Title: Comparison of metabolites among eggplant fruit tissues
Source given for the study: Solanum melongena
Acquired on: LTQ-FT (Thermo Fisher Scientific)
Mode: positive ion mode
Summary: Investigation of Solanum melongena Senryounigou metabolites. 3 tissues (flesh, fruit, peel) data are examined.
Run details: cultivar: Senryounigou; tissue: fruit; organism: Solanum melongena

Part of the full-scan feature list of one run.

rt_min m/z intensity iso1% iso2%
49.53 745.483 6.8e2 - -
49.58 378.016 1.8e3 - -
49.58 732.563 1.5e3 - -
49.58 708.489 5.2e2 - -
49.63 707.497 7.4e2 - -
49.63 1118.579 7.3e2 - -
49.63 570.307 6.4e2 - -
49.63 1132.568 6.4e2 - -
49.63 379.028 5.8e2 - -
49.67 559.353 1.0e3 - -
49.67 1119.653 5.1e2 - -
49.72 810.943 9.8e2 - -
49.72 810.394 8.1e2 - -
49.72 1146.755 7.5e2 - -
49.77 1119.695 2.5e3 - -
49.77 724.441 5.9e2 - -
49.81 709.481 2.9e3 - -
49.81 378.016 1.6e3 - -
49.81 609.242 7.1e2 - -
49.81 573.488 7.0e2 - -
49.86 885.552 8.2e2 - -
49.91 595.472 1.2e3 - -
49.91 1081.612 1.2e3 - -
49.91 304.640 8.0e2 - -
49.91 871.652 5.3e2 - -
49.91 561.838 4.5e2 - -
49.96 1104.715 7.7e2 - -
49.96 189.015 5.2e2 - -
50.00 707.476 1.2e3 - -
50.00 810.326 6.3e2 - -
50.00 550.829 5.9e2 - -
50.00 724.470 5.3e2 - -
50.05 1123.777 1.8e3 - -
50.05 1124.765 1.0e3 - -
50.05 435.251 9.9e2 - -
50.05 1119.864 9.6e2 - -
50.05 810.960 5.7e2 - -
50.10 708.400 5.8e2 - -
50.10 391.276 5.5e2 - -
50.10 380.047 5.4e2 - -
50.15 1120.698 1.1e3 - -
50.15 1019.749 8.1e2 - -
50.15 871.473 7.8e2 - -
50.15 1134.710 7.4e2 - -
50.19 610.296 9.3e2 - -
50.19 626.278 8.2e2 - -
50.19 1125.628 5.8e2 - -
50.19 561.843 5.8e2 - -
50.24 710.484 1.9e3 - -
50.24 376.019 1.3e3 - -
50.24 1315.741 9.6e2 - -
50.24 266.232 7.0e2 - -
50.24 745.420 5.6e2 - -
50.29 1141.583 7.4e2 - -
50.33 1101.617 9.6e2 - -
50.33 1132.871 8.7e2 - -
50.33 379.047 4.1e2 - -
50.38 810.963 8.8e2 - -
50.38 1123.862 6.4e2 - -
50.38 610.300 6.4e2 - -
50.43 541.281 1.8e3 - -
50.43 1141.618 1.0e3 - -
50.43 810.874 9.4e2 - -
50.43 1140.835 8.0e2 - -
50.48 1119.633 8.7e2 - -
50.48 570.308 5.0e2 - -
50.52 724.422 8.4e2 - -
50.52 724.528 6.8e2 - -
50.52 1140.523 5.2e2 - -
50.57 562.321 8.4e2 - -
50.57 378.050 7.1e2 - -
50.57 707.491 6.1e2 - -
50.57 810.394 5.6e2 - -
50.57 707.443 5.1e2 - -
50.62 1140.786 6.8e2 - -
50.66 611.287 7.7e2 - -
50.66 1123.437 6.6e2 - -
50.71 382.029 1.1e3 - -
50.71 726.495 9.3e2 - -
50.76 540.947 2.2e3 - -
50.76 381.036 1.8e3 - -
50.76 1118.579 7.3e2 - -
50.76 724.439 7.2e2 - -
50.81 1135.753 1.1e3 - -
50.81 510.356 8.5e2 - -
50.81 117.589 7.8e2 - -
50.81 236.180 7.3e2 - -
50.81 391.292 6.5e2 - -
50.81 1126.741 4.7e2 - -
50.85 707.398 1.2e3 - -
50.85 709.501 8.4e2 - -
50.90 708.436 9.5e2 - -
50.90 379.031 6.3e2 - -
50.90 380.018 6.3e2 - -
50.95 551.351 1.3e3 - -
50.95 1141.581 6.5e2 - -
50.99 391.284 3.1e3 - -
50.99 391.273 5.8e2 - -
50.99 873.612 5.4e2 - -
51.04 1126.707 7.1e2 - -
51.09 379.038 3.0e3 - -
51.09 376.019 1.6e3 - -
51.09 724.457 9.3e2 - -
51.09 1125.516 6.9e2 - -
51.14 377.042 1.7e3 - -
51.14 609.229 7.9e2 - -
51.14 1132.639 7.0e2 - -
51.18 1124.772 1.3e3 - -
51.18 376.053 1.0e3 - -
51.18 304.641 8.9e2 - -
51.18 1132.659 8.7e2 - -
51.18 562.321 8.2e2 - -
51.18 380.027 8.2e2 - -
51.18 1120.784 7.1e2 - -
51.18 117.590 6.9e2 - -
51.23 378.038 3.3e3 - -
51.23 1123.592 2.4e3 - -
51.23 778.541 1.3e3 - -
51.23 885.554 1.3e3 - -
51.23 707.476 1.2e3 - -
51.23 559.353 1.1e3 - -
51.23 1132.566 9.8e2 - -
51.23 1123.466 7.4e2 - -
51.23 610.259 7.3e2 - -
51.23 377.027 5.7e2 - -
51.27 378.016 2.4e3 - -
51.27 376.019 2.3e3 - -
51.27 728.523 2.0e3 - -
51.27 1133.711 1.6e3 - -
51.27 1101.608 1.4e3 84 -
51.27 1124.784 1.3e3 - -
51.27 1141.707 1.2e3 - -
51.27 1101.827 1.2e3 - -
51.27 1146.755 1.2e3 - -
51.27 1119.864 9.8e2 - -
51.27 117.589 9.3e2 - -
51.27 610.294 9.2e2 - -
51.27 188.016 9.1e2 - -
51.27 436.276 8.6e2 - -
51.27 810.350 6.4e2 - -
51.33 794.578 3.1e3 47 -
51.33 1103.705 3.0e3 - -
51.33 540.613 2.8e3 - -
51.33 1139.567 2.3e3 70 45
51.33 377.041 1.9e3 - -
51.33 716.523 1.3e3 - -
51.33 569.826 1.2e3 - -
51.33 726.473 7.8e2 - -
51.33 709.516 7.7e2 - -
51.33 707.503 5.5e2 - -
51.33 376.001 5.1e2 - -
51.37 871.473 1.6e3 - -
51.37 1123.817 1.6e3 - -
51.37 1119.819 1.4e3 - -
51.37 810.940 1.3e3 - -
51.37 707.415 1.2e3 - -
51.37 1019.748 1.0e3 - -
51.37 1139.480 7.9e2 87 -
51.37 1118.552 7.8e2 - -
51.37 570.308 6.7e2 - -
51.42 236.184 2.7e3 - -
51.42 1123.582 1.3e3 - -
51.42 1119.633 1.0e3 - -
51.42 724.513 8.4e2 - -
51.42 1140.913 6.5e2 - -
51.42 1123.433 6.2e2 - -
51.42 391.293 4.2e2 - -
51.47 710.484 3.3e3 - -
51.47 540.947 2.2e3 66 -
51.47 308.001 1.1e3 - -
51.47 570.328 7.7e2 - -
51.47 1133.672 6.1e2 - -
51.51 304.634 1.0e3 - -
51.51 1118.597 1.0e3 - -
51.51 1101.868 7.9e2 - -
51.56 724.441 6.2e2 - -
51.61 1118.647 1.3e3 57 -
51.61 304.641 8.3e2 - -
51.66 379.027 3.9e2 - -
51.70 1118.853 1.2e3 - -
51.70 1102.581 1.1e3 - -
51.70 1102.635 9.6e2 - -
51.70 707.476 9.5e2 - -
51.70 610.260 7.3e2 - -
51.75 378.015 1.8e3 - -
51.75 1125.768 5.1e2 - -
51.80 1132.708 1.4e3 - -
51.80 1119.821 1.1e3 - -
51.80 1121.730 1.0e3 - -
51.80 189.015 8.7e2 - -
51.80 1126.713 5.6e2 - -
51.80 235.189 4.3e2 - -
51.85 615.499 2.3e3 43 -
51.85 777.551 1.2e3 65 -
51.85 551.853 1.1e3 - -
51.85 810.460 6.9e2 - -
51.85 716.523 6.5e2 - -
51.85 610.234 6.1e2 - -
51.89 716.568 2.1e3 45 -
51.89 956.633 8.4e2 86 -
51.89 778.539 6.6e2 - -
51.89 708.487 6.5e2 - -
51.89 726.528 5.1e2 - -
51.94 378.016 2.3e3 - -
51.94 811.920 1.1e3 - -
51.94 570.828 8.4e2 - -
51.94 871.700 7.6e2 - -
51.94 379.030 7.3e2 - -
51.99 380.027 8.3e2 - -
52.03 188.017 8.6e2 - -
52.03 871.451 6.4e2 - -
52.03 724.457 6.4e2 - -
52.03 726.494 6.3e2 - -
52.03 376.064 5.6e2 - -
52.03 810.347 5.1e2 - -
52.08 377.043 1.6e3 - -
52.08 309.998 9.7e2 - -
52.13 376.048 1.4e3 - -
52.13 378.044 1.1e3 - -
52.18 709.446 8.2e2 - -
52.22 1102.610 1.1e3 - -
52.22 1120.697 1.1e3 - -
52.22 1103.755 1.0e3 - -
52.22 1133.707 9.7e2 - -
52.22 559.343 8.2e2 - -
52.22 708.434 8.0e2 - -
52.22 379.044 6.7e2 - -
52.22 1120.655 6.1e2 - -
52.22 711.481 5.8e2 - -
52.22 610.298 5.5e2 - -
52.27 236.186 9.2e2 - -
52.27 436.283 8.8e2 - -
52.27 709.499 8.3e2 - -
52.27 378.056 6.7e2 - -
52.27 871.399 6.5e2 - -
52.31 382.029 1.3e3 - -
52.31 599.409 5.9e2 - -
52.31 1124.406 5.6e2 - -
52.36 1101.642 1.2e3 - -
52.41 378.016 2.1e3 - -
52.41 236.184 2.0e3 - -
52.41 376.048 1.1e3 - -
52.41 117.589 8.5e2 - -
52.41 1123.940 4.7e2 - -
52.46 1123.592 2.5e3 - -
52.46 1119.780 1.7e3 - -
52.46 1120.753 1.4e3 - -
52.46 1118.644 1.4e3 70 -
52.46 1102.537 1.1e3 - -
52.46 1119.601 7.5e2 - -
52.46 1141.614 7.1e2 - -
52.46 559.854 6.3e2 - -
52.46 377.033 5.8e2 - -
52.50 1123.779 2.0e3 - -
52.55 376.019 2.0e3 24 -
52.55 753.553 1.0e3 - -
52.55 885.570 7.6e2 - -
52.55 117.590 6.9e2 - -
52.55 1125.628 6.6e2 - -
52.60 1118.629 1.2e3 84 -
52.64 960.663 1.6e3 91 -
52.64 872.502 1.2e3 - -
52.64 189.015 7.1e2 - -
52.64 810.395 5.1e2 108 -
52.69 1119.650 8.6e2 - -
52.73 619.529 1.3e3 - -
52.73 1123.862 7.8e2 - -
52.73 236.188 6.7e2 - -
52.73 380.046 5.3e2 - -
52.78 235.175 1.7e3 26 -
52.78 770.577 1.6e3 - -
52.78 435.781 1.4e3 - -
52.78 1126.714 9.3e2 - -
52.78 1124.437 7.2e2 - -
52.82 1102.622 1.1e3 - -
52.87 1123.471 7.8e2 - -
52.87 1119.861 5.3e2 - -
52.87 810.460 5.3e2 - -
52.92 1104.708 1.3e3 - -
52.96 378.016 2.0e3 - -
52.96 378.030 1.4e3 - -
52.96 873.633 1.3e3 - -
52.96 710.517 4.6e2 - -
53.01 871.473 2.2e3 54 -
53.01 435.788 1.1e3 - -
53.01 1124.476 1.0e3 - -
53.01 871.453 9.2e2 - -
53.01 435.802 8.2e2 - -
53.01 1133.832 7.0e2 - -
53.01 376.060 4.5e2 - -
53.05 1083.689 7.9e2 - -
53.05 378.010 6.6e2 - -
53.10 435.748 6.3e2 - -
53.15 308.001 1.1e3 - -
53.15 1139.480 6.6e2 - -
53.15 610.299 5.6e2 - -
53.15 377.034 4.5e2 - -
53.20 872.629 3.1e3 - -
53.20 874.585 2.0e3 - -
53.20 873.557 1.3e3 - -
53.20 1132.654 8.6e2 - -
53.20 236.178 5.1e2 - -
53.20 235.169 5.0e2 - -
53.24 872.528 3.1e3 - -
53.24 435.775 1.4e3 - -
53.24 1121.729 1.3e3 - -
53.24 569.805 1.1e3 - -
53.24 561.843 1.0e3 - -
53.24 377.044 7.9e2 - -
53.24 550.830 7.7e2 - -
53.24 871.357 7.6e2 - -
53.29 1124.558 2.4e3 - -
53.29 376.019 1.9e3 - -
53.29 435.758 6.1e2 - -
53.34 1119.630 8.2e2 - -
53.34 436.302 7.1e2 - -
53.38 236.184 2.3e3 - -
53.38 1101.613 1.3e3 - -
53.38 380.014 5.3e2 - -
53.43 256.263 1.8e3 - -
53.43 304.640 5.5e2 - -
53.43 726.472 5.3e2 - -
53.43 561.805 4.7e2 - -
53.47 1494.512 1.2e3 - -
53.47 376.048 1.0e3 - -
53.47 1141.706 9.2e2 - -
53.47 1315.739 9.1e2 - -
53.47 1141.583 6.6e2 - -
53.47 378.051 5.7e2 - -
53.47 235.162 4.2e2 - -
53.52 1124.512 2.1e3 46 -
53.57 1123.593 2.6e3 78 -
53.57 436.277 1.2e3 - -
53.57 435.791 1.1e3 - -
53.61 1101.601 9.5e2 - -
53.66 436.289 1.2e3 - -
53.66 435.802 8.2e2 - -
53.66 1120.757 7.9e2 - -
53.71 304.641 8.2e2 - -
53.71 1139.785 7.3e2 - -
53.75 1139.698 2.3e3 - -
53.75 1141.617 7.2e2 - -
53.80 1123.472 9.2e2 - -
53.80 871.433 6.6e2 - -
53.80 561.780 6.4e2 - -
53.84 309.998 1.1e3 - -
53.84 561.843 7.4e2 - -
53.84 379.030 4.6e2 - -
53.89 1101.609 9.5e2 - -
53.89 872.502 8.0e2 - -
53.94 1103.723 1.7e3 - -
53.94 1125.561 9.4e2 - -
53.94 117.589 7.6e2 - -
53.94 1102.642 5.8e2 - -
53.98 282.273 2.6e3 26 -
53.98 1134.709 8.8e2 - -
53.98 380.015 4.7e2 - -
54.02 236.184 2.1e3 - -
54.02 728.523 1.1e3 - -
54.02 872.654 1.0e3 - -
54.02 1125.598 8.6e2 - -
54.02 1123.897 7.9e2 - -
54.02 380.025 6.7e2 - -
54.02 810.893 4.5e2 - -
54.06 282.282 3.0e3 - -
54.06 282.274 2.4e3 28 -
54.06 282.285 2.2e3 - -
54.06 1124.823 1.3e3 - -
54.06 1125.743 9.8e2 - -
54.11 1125.710 2.3e3 - -
54.11 1102.622 8.7e2 - -
54.15 1123.433 1.1e3 - -
54.15 1102.536 7.2e2 - -
54.15 810.442 7.2e2 - -
54.15 1125.787 6.1e2 - -
54.19 378.016 1.5e3 - -
54.19 871.678 7.7e2 - -
54.19 569.817 7.5e2 - -
54.19 376.054 6.0e2 - -
54.19 810.370 5.0e2 - -
54.19 610.260 4.4e2 - -
54.19 235.166 4.0e2 - -
54.24 1123.583 2.2e3 - -
54.24 304.640 6.9e2 - -
54.29 1133.663 6.9e2 - -
54.29 711.496 6.1e2 - -
54.29 726.473 5.6e2 - -
54.43 898.631 1.5e3 - -
54.47 593.276 1.3e3 - -
54.47 1121.641 9.0e2 - -
54.47 236.179 4.9e2 - -
54.52 1081.613 1.3e3 - -
54.57 897.628 2.4e3 - -
54.57 1139.783 8.1e2 - -
54.57 1102.837 6.4e2 - -
54.57 1119.654 4.8e2 - -
54.61 714.518 1.8e3 - -
54.61 714.572 1.3e3 - -
54.61 714.503 1.2e3 - -
54.61 885.531 8.9e2 - -
